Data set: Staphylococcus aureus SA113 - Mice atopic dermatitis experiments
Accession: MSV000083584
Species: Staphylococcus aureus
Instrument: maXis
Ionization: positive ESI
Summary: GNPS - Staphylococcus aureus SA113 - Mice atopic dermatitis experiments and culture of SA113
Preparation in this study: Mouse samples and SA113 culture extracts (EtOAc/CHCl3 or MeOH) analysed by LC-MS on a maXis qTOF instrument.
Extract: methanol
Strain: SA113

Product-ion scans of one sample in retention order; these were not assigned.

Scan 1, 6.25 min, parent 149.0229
    149.026	100
    121.021	10

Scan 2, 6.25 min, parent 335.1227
    335.124	100
    333.342	23
    319.174	11
    313.107	8
    295.170	9
    293.145	9
    255.180	12
    235.063	18
    230.087	10
    193.074	9

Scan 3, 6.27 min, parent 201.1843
    176.960	22
    167.105	80
    156.107	100
    137.094	91
    103.073	77
    90.062	86
    87.042	48

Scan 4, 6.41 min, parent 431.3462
    431.349	100
    413.347	26
    385.338	21
    367.337	30
    298.221	21
    265.185	20
    247.217	20
    213.158	21
    164.147	21
    107.088	28

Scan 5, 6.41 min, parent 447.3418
    447.339	29
    431.344	100
    429.340	40
    419.358	79
    401.345	26
    327.308	33
    247.126	26
    143.079	27
    133.105	25
    99.083	26

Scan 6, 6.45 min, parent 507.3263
    507.328	100
    473.255	9
    445.370	7
    343.301	9
    328.200	6
    277.167	7
    261.225	7
    247.129	8
    188.061	6
    159.121	6

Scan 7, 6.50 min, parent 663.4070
    663.408	100
    661.420	3
    560.340	2
    502.356	3
    501.358	6
    441.332	2
    267.159	3
    245.049	2
    203.057	4
    135.104	3

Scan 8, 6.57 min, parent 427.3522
    411.364	80
    409.340	100
    381.346	51
    311.303	71
    247.254	66
    197.148	49
    185.133	54
    169.099	47
    163.088	77
    93.069	58

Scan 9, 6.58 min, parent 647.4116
    647.412	100
    645.017	3
    644.513	3
    501.368	3
    467.352	6
    409.372	3
    391.274	3
    347.220	4
    270.065	4
    237.110	4

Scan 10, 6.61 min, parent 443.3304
    443.334	100
    428.317	3
    427.364	7
    425.338	6
    287.198	2
    241.154	3
    189.165	3
    189.130	3
    183.216	2
    89.056	2

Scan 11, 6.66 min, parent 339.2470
    339.247	100
    265.110	10
    254.251	12
    252.005	14
    243.045	12
    185.031	16
    183.165	11
    173.133	17
    161.092	12
    125.125	11

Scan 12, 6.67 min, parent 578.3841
    576.416	50
    575.410	100
    575.315	3
    418.342	7
    417.336	18
    416.338	91
    276.126	3
    255.231	3
    171.031	3
    106.051	19
